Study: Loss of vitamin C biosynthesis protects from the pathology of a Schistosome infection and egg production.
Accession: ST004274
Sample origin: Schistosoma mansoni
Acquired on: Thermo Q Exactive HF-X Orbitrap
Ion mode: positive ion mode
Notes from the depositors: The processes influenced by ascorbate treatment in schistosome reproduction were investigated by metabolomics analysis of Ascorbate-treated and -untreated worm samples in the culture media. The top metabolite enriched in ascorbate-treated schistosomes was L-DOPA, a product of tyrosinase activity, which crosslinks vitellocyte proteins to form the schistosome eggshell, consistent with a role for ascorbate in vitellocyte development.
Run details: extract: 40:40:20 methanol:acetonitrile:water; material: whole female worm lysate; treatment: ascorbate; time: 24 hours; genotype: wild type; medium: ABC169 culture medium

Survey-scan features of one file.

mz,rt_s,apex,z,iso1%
150.112,177,1.2e6,-,-
83.061,177,3.2e5,-,-
226.118,177,3.0e5,-,-
229.154,177,2.7e5,-,-
118.076,178,1.0e6,-,-
239.105,178,5.0e5,-,-
344.159,178,3.3e5,-,-
781.555,178,3.1e5,-,-
861.615,178,2.4e5,-,-
150.055,179,1.1e6,-,-
305.123,179,7.6e5,-,-
233.149,179,6.2e5,-,-
118.425,179,5.9e5,-,-
189.123,179,5.8e5,-,-
117.749,179,5.7e5,-,-
745.591,179,3.4e5,-,-
864.643,179,2.5e5,-,-
502.372,179,2.3e5,-,-
387.192,179,1.9e5,-,-
725.528,179,1.9e5,-,-
90.091,180,7.0e5,-,-
162.112,180,5.6e5,-,-
431.245,180,4.3e5,-,-
858.598,180,3.3e5,-,-
166.097,180,2.9e5,-,-
119.152,180,2.6e5,-,-
367.367,180,2.6e5,-,-
458.346,180,2.3e5,-,-
105.042,182,1.4e6,-,-
214.252,182,9.1e5,-,-
212.102,183,3.9e5,-,-
784.637,183,2.5e5,-,-
104.992,184,2.3e5,-,-
790.620,185,2.5e5,-,-
333.333,187,1.8e6,-,-
165.113,187,3.3e5,-,-
186.055,188,2.2e5,-,-
637.303,190,5.9e5,-,-
119.083,191,1.6e6,-,-
118.039,191,5.1e5,-,-
